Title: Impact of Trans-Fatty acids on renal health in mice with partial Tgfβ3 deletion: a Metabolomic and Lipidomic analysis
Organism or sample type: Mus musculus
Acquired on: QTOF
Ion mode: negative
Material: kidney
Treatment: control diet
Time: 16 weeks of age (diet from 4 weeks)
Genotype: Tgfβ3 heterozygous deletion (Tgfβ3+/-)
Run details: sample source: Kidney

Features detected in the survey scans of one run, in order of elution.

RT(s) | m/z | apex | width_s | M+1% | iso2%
1585 | 308.907 | 1.0e3 | 9 | - | -
1585 | 376.925 | 9.5e2 | 11 | - | -
1586 | 182.898 | 1.2e3 | 98 | - | -
1586 | 354.980 | 1.0e3 | 193 | - | -
1586 | 324.888 | 9.6e2 | 13 | - | -
1587 | 322.892 | 1.0e3 | 18 | - | -
1587 | 374.984 | 9.8e2 | 16 | - | -
1588 | 160.977 | 2.3e3 | 19 | - | -
1588 | 160.842 | 1.8e3 | 335 | - | -
1588 | 375.844 | 9.9e2 | 14 | - | -
1588 | 424.980 | 9.4e2 | 7 | - | -
1590 | 306.914 | 9.8e2 | 19 | - | -
1591 | 216.942 | 1.1e3 | 10 | - | -
1591 | 290.984 | 1.0e3 | 33 | - | -
1593 | 263.868 | 1.2e3 | 33 | - | -
1593 | 666.837 | 1.0e3 | 59 | - | -
1594 | 231.934 | 1.1e3 | 7 | - | -
1595 | 588.957 | 2.1e3 | 428 | - | -
1595 | 174.908 | 1.3e3 | 114 | - | -
1596 | 582.879 | 1.2e3 | 127 | - | -
1597 | 93.999 | 1.0e3 | 65 | - | -
1598 | 86.977 | 1.5e3 | 259 | - | -
1599 | 160.986 | 2.6e3 | 7 | - | -
1599 | 328.955 | 1.1e3 | 24 | - | -
1601 | 116.986 | 1.6e3 | 18 | - | -
1604 | 274.993 | 1.1e3 | 10 | - | -
1604 | 946.949 | 1.1e3 | 273 | - | -
1604 | 207.920 | 1.0e3 | 30 | - | -
1604 | 103.977 | 9.7e2 | 76 | - | -
1605 | 196.921 | 1.1e3 | 246 | - | -
1605 | 954.961 | 1.1e3 | 219 | - | -
1605 | 269.131 | 1.1e3 | 51 | - | -
1606 | 178.952 | 1.4e3 | 203 | - | -
1606 | 157.932 | 9.6e2 | 37 | - | -
1606 | 137.899 | 9.5e2 | 20 | - | -
1607 | 236.929 | 1.0e3 | 20 | - | -
1608 | 94.981 | 1.2e3 | 158 | - | -
1608 | 324.885 | 1.1e3 | 80 | - | -
1609 | 203.941 | 1.4e3 | 170 | - | -
1609 | 143.961 | 1.3e3 | 45 | - | -
1609 | 129.936 | 1.2e3 | 12 | - | -
1609 | 200.987 | 1.0e3 | 27 | - | -
1609 | 330.896 | 9.8e2 | 48 | - | -
1609 | 272.963 | 9.4e2 | 11 | - | -
1610 | 193.993 | 9.7e2 | 33 | - | -
1611 | 160.976 | 2.4e3 | 17 | - | -
1611 | 175.961 | 2.0e3 | 516 | - | -
1611 | 692.958 | 1.0e3 | 226 | - | -
1612 | 202.941 | 2.1e3 | 110 | - | -
1612 | 187.943 | 1.8e3 | 89 | - | -
1612 | 398.884 | 1.0e3 | 71 | - | -
1612 | 216.865 | 1.0e3 | 8 | - | -
1612 | 312.984 | 9.5e2 | 61 | - | -
1613 | 187.946 | 1.2e3 | 10 | - | -
1613 | 232.938 | 9.6e2 | 13 | - | -
1614 | 122.932 | 1.4e3 | 315 | - | -
1615 | 306.918 | 1.0e3 | 7 | - | -
1616 | 180.903 | 1.8e3 | 12 | - | -
1616 | 123.006 | 9.9e2 | 48 | - | -
1617 | 129.867 | 1.4e3 | 335 | - | -
1617 | 336.875 | 1.0e3 | 33 | - | -
1617 | 199.899 | 1.0e3 | 70 | - | -
1619 | 392.880 | 1.1e3 | 39 | - | -
1619 | 1024.946 | 9.5e2 | 25 | - | -
1620 | 178.977 | 1.0e3 | 25 | - | -
1620 | 222.950 | 1.0e3 | 102 | - | -
1620 | 365.890 | 9.4e2 | 66 | - | -
1621 | 105.014 | 1.1e3 | 23 | - | -
1622 | 246.936 | 9.5e2 | 36 | - | -
1625 | 180.900 | 1.9e3 | 61 | - | -
1625 | 216.967 | 1.4e3 | 107 | - | -
1626 | 160.987 | 2.7e3 | 12 | - | -
1627 | 638.953 | 2.4e3 | 501 | - | -
1627 | 404.979 | 1.0e3 | 79 | - | -
1627 | 236.929 | 1.0e3 | 27 | - | -
1628 | 322.888 | 1.4e3 | 37 | - | -
1628 | 424.982 | 1.0e3 | 47 | - | -
1628 | 129.936 | 1.0e3 | 7 | - | -
1628 | 370.002 | 1.0e3 | 13 | - | -
1629 | 152.902 | 1.0e3 | 6 | - | -
1631 | 93.919 | 1.3e3 | 10 | - | -
1631 | 219.966 | 1.1e3 | 36 | - | -
1631 | 147.011 | 1.1e3 | 88 | - | -
1631 | 129.946 | 1.1e3 | 35 | - | -
1631 | 322.892 | 1.0e3 | 13 | - | -
1631 | 270.978 | 1.0e3 | 7 | - | -
1632 | 309.861 | 1.1e3 | 71 | - | -
1632 | 140.996 | 9.9e2 | 14 | - | -
1633 | 188.944 | 1.3e3 | 7 | - | -
1633 | 374.957 | 1.0e3 | 8 | - | -
1634 | 306.914 | 1.1e3 | 22 | - | -
1635 | 57.951 | 1.7e3 | 460 | - | -
1635 | 488.828 | 1.1e3 | 8 | - | -
1636 | 118.980 | 1.7e3 | 280 | - | -
1636 | 439.891 | 1.0e3 | 18 | - | -
1638 | 187.944 | 1.4e3 | 87 | - | -
1638 | 219.951 | 1.0e3 | 15 | - | -
1640 | 160.976 | 1.8e3 | 4 | - | -
1642 | 180.913 | 1.5e3 | 10 | - | -
1642 | 116.986 | 1.4e3 | 13 | - | -
